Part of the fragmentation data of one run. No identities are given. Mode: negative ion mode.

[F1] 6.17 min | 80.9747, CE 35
53.9122 100
60.4156 100

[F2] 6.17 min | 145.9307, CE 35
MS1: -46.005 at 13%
58.0730 28
59.2732 29
61.9879 100
73.3316 26
99.2141 33
108.9324 29
132.1858 32

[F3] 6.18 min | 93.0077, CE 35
50.3787 92
55.2632 83
55.4349 100
62.4392 98
63.0842 77

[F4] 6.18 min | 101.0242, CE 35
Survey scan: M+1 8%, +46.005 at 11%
52.2134 77
53.8167 76
58.7572 78
66.1003 76
80.4107 76
81.7683 84
86.4483 75
94.8665 83
99.0451 100

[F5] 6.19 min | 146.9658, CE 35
61.9881 100

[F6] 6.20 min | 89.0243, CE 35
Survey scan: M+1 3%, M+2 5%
52.2158 15
56.0615 15
59.0647 16
64.2130 17
66.6693 17
73.1923 15
89.0242 100

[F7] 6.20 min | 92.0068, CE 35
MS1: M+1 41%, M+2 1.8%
58.4108 100
71.8422 93
73.5376 96
76.6193 90
78.7828 96

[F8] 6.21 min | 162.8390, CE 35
57.8725 37
74.8720 35
107.2693 39
110.4223 38
128.8294 43
162.8386 100

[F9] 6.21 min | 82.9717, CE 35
51.8952 86
52.3438 77
52.5273 82
54.7351 86
55.8554 86
56.2666 85
56.8862 85
56.9779 85
58.8753 100
66.0457 84
77.1443 81
77.3436 83

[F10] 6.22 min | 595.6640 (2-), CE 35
52.3700 16
72.3374 18
78.9586 62
111.0195 16
136.5777 19
146.9654 16
149.9979 21
150.8188 18
158.9250 35
170.7139 17
177.1366 17
203.7052 16
204.5282 17
374.6972 20
384.9851 28
402.9945 42
489.6318 17
595.6611 100

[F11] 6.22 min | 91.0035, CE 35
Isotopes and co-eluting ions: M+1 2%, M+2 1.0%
59.0527 98
60.6426 100
63.5762 96
66.0974 95
89.2187 94

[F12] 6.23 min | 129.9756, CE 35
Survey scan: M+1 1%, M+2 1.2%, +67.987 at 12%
61.9881 100

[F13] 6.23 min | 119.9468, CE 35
56.7286 8
61.9881 100
64.1272 8
84.9955 8
102.1193 9

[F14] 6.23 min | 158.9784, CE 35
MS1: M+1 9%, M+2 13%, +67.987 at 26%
52.0266 11
59.9222 10
66.9488 10
68.9954 15
73.9655 12
86.9935 10
102.9885 100
130.9835 65

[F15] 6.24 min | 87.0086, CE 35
54.5389 74
57.5349 64
58.3286 65
58.7741 66
67.3490 62
74.1304 61
74.1577 75
82.7526 77
87.0083 100

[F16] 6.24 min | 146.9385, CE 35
61.9881 100

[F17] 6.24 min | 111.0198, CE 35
58.1212 100
70.7265 98
85.4065 83

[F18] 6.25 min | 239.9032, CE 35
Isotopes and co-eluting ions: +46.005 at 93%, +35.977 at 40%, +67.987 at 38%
53.1169 76
72.5878 87
95.1391 100
97.5432 83
108.4550 83
131.3676 78
197.2362 82

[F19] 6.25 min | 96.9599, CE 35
54.7917 6
57.4242 7
65.8649 8
78.9588 100
79.9571 39
96.9599 69

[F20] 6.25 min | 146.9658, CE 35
61.9881 100

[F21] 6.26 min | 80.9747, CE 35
50.5379 79
52.0131 81
60.6735 100
67.8131 80
68.0328 84
77.3933 83

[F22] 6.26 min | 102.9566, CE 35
50.3996 78
59.6520 80
67.1616 83
70.1604 81
72.1214 84
74.3836 91
78.0212 76
82.5991 89
83.1032 88
85.3922 92
95.4073 100
98.1687 87

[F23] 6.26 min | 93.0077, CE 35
51.5012 100
53.5649 95
54.8156 83
57.1373 78
58.6736 76
59.8699 86
60.1922 80
76.0417 87
90.8655 89

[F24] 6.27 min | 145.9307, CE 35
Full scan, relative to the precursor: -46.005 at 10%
53.7610 24
54.5209 23
60.9952 27
61.9880 100
93.1734 28
128.6070 26

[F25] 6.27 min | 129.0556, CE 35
61.9879 100
64.9524 48
103.0304 45
104.8884 51

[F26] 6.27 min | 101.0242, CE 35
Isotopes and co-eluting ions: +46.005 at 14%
51.8879 82
56.7605 81
61.5439 83
64.1404 89
72.8618 81
78.6289 100
85.2987 80
99.0585 87

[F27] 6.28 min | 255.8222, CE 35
61.9881 63
65.0060 11
119.9464 37
149.9860 16
150.0011 18
219.8452 100

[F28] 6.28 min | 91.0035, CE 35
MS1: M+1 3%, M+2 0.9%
52.4799 84
52.7133 77
61.8123 100
64.9300 84
68.2949 82
69.8956 88
76.4688 87
77.3601 82

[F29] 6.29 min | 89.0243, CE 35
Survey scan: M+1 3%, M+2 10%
59.5483 14
61.9921 13
62.3731 13
63.7786 15
85.8517 15
89.0241 100

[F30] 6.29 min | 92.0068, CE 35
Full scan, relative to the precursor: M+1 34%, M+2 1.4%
56.2687 100
60.1938 91
73.4980 75
79.1701 86
81.0370 98
86.2403 83

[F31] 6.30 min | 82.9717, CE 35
53.1721 76
53.5341 74
53.9695 89
55.0541 86
59.3711 98
60.6315 90
71.7777 100

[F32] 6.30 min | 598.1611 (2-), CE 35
61.4724 14
75.2633 14
78.9586 38
124.0775 15
129.9754 15
138.4604 14
158.9254 21
162.7859 14
173.5546 39
201.3685 18
228.6812 15
293.1833 15
302.3309 15
323.0274 16
402.9957 48
598.1619 100
617.2275 16
1030.1602 16

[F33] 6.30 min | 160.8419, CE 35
64.3944 43
70.2402 31
87.6355 33
87.8034 34
92.4969 32
106.7902 43
111.5696 38
124.5434 31
160.8415 100

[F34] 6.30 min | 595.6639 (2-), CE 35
52.1133 11
61.9881 12
75.8282 11
78.9586 30
92.3605 11
100.9184 10
119.9464 14
125.8044 10
158.9249 29
232.2343 11
272.9571 16
305.0175 17
402.9951 33
442.9286 10
581.7922 13
595.6621 100
773.7390 10
807.5594 12

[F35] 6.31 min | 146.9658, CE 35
61.9881 100

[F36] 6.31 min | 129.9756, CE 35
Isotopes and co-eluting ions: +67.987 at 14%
61.9881 100

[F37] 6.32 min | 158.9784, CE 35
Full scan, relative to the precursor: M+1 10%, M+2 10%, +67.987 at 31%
64.9188 11
68.9954 14
102.9885 100
124.0981 12
130.9833 73
135.0691 10

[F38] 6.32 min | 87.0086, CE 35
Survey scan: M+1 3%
51.2342 59
51.8735 66
54.0837 70
59.6007 75
71.2284 63
77.6803 76
87.0084 100

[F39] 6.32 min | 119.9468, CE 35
51.9327 7
61.9881 100
62.0627 8
69.0758 7

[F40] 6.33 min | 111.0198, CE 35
54.0563 68
57.9447 60
98.0410 59
111.0197 100

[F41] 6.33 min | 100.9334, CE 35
54.0478 100
62.7913 91
73.4301 95

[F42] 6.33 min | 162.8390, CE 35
52.5197 49
61.2521 47
61.9880 86
72.2872 47
74.3367 51
101.2910 65
114.1823 49
116.2481 56
133.5281 53
148.0059 56
162.8391 100

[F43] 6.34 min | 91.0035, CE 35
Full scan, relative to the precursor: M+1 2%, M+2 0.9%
52.3319 94
55.5909 97
58.1946 100
66.2812 91
80.3641 91
82.7180 95

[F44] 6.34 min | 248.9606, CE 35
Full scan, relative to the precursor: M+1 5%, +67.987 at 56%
75.9660 7
76.9249 7
92.9196 9
107.1477 7
112.9853 100
136.9098 9
182.8177 7

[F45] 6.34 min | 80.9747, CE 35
52.4120 93
54.5172 90
56.7320 82
58.6391 88
60.9221 100
63.5329 93

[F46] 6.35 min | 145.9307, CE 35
51.9793 19
61.9881 100
63.0722 17
101.0609 17

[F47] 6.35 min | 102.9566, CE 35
50.9272 99
90.9007 95
97.7176 100

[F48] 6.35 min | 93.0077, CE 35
55.0033 90
55.3241 98
63.5549 98
77.7114 96
78.8182 100
80.6901 94

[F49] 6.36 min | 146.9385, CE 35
61.9881 100

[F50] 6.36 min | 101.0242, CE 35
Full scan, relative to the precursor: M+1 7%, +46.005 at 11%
58.8070 81
72.5361 84
79.3746 83
87.7910 87
89.9406 100

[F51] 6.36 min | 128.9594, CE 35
56.5816 69
61.3234 65
61.3252 83
61.4103 81
69.1946 70
70.9880 78
98.9388 100
118.1516 71

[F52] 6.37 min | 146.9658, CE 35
61.9881 100

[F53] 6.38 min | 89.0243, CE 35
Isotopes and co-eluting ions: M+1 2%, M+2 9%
61.2308 17
62.2230 17
69.7513 15
69.7804 17
71.8169 16
73.3242 17
74.7509 15
84.1800 14
86.7970 15
89.0241 100

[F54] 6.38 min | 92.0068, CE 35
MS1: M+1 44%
51.0846 83
51.8284 96
56.2573 88
62.1211 89
79.3740 100
89.0954 99

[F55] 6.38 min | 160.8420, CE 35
56.9938 55
72.9660 47
93.9126 47
104.9859 71
115.8773 52
132.9809 100
160.8414 88

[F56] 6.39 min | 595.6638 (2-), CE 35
56.3287 11
58.5444 12
61.9880 21
75.3825 11
78.9586 42
119.9464 11
129.9755 14
146.9654 12
158.9251 19
272.9574 14
323.0293 14
384.9838 15
402.9953 34
441.8429 11
442.1951 18
595.6634 100
796.6210 13
922.9323 12

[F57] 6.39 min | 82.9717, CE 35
50.5036 93
53.4126 87
54.0054 79
57.9956 89
58.9550 75
59.7865 74
61.4045 78
63.5945 70
64.6189 87
66.3897 85
68.4030 80
69.5422 100
70.4397 87
74.1550 89
80.1684 80

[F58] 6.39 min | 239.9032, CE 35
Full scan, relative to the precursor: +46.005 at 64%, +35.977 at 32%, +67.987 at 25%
54.0536 60
65.0974 51
111.0195 100
230.0352 54

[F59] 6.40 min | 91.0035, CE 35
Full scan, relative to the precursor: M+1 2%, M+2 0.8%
57.8819 85
58.7296 99
70.0114 100
83.2505 89

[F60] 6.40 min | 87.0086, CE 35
59.9087 91
65.4126 95
66.5018 100
78.1753 89
82.7219 94

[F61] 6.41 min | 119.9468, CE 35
52.3745 6
54.3232 6
61.0550 5
61.9881 100
63.8445 6
72.2787 5
72.3842 7
75.5515 6

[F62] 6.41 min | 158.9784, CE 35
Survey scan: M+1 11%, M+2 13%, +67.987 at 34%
68.9953 23
70.9586 12
102.9885 100
130.9833 52
131.0233 11

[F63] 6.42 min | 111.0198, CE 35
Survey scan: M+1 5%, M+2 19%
51.7677 88
52.7863 87
56.0707 79
56.2091 67
59.7585 80
60.2226 83
60.8804 92
61.8970 88
111.0197 100

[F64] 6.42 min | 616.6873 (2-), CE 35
51.8441 39
57.9820 37
61.9880 46
78.9587 49
82.1471 36
107.9324 34
116.3839 39
146.9655 56
173.5544 100
247.5270 42
249.2700 41
277.0674 37
291.9826 37
339.2123 34
356.7120 39
490.0913 37
616.6881 65
695.4582 37

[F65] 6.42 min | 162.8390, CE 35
61.9881 76
89.9904 55
118.9921 87
162.8389 100

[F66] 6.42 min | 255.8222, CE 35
61.9879 56
89.8960 12
119.9466 29
122.8969 12
149.9804 19
149.9874 20
150.0018 17
150.0088 22
184.8771 15
219.8451 100

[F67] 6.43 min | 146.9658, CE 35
61.9881 100

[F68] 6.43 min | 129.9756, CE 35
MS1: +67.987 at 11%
61.9881 100

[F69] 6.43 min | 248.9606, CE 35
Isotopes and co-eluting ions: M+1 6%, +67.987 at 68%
92.9197 8
112.9854 100
123.8953 6
136.9095 9
146.1759 6
151.8892 6
162.0216 6

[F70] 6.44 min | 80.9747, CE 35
54.3689 81
54.5555 95
62.9260 100
63.6296 86
65.1941 82

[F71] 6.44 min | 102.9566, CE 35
56.0747 100
59.0615 100
61.8897 83
64.0267 84
65.0064 100

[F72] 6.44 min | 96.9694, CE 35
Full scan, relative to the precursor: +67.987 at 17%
67.0586 8
78.9588 100
79.9571 40

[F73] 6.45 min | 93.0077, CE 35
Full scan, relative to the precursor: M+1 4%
51.0519 90
58.0201 100
67.0006 100
72.8806 96

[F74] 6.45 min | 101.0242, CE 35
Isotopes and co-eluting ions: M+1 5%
59.8431 94
78.3780 100
86.6639 88
94.4325 85
97.0014 89

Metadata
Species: Vibrio cholerae
MS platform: Thermo Fusion Orbitrap
Strain: N16961 background
Material: bacterial cells
Method: rp neg
Run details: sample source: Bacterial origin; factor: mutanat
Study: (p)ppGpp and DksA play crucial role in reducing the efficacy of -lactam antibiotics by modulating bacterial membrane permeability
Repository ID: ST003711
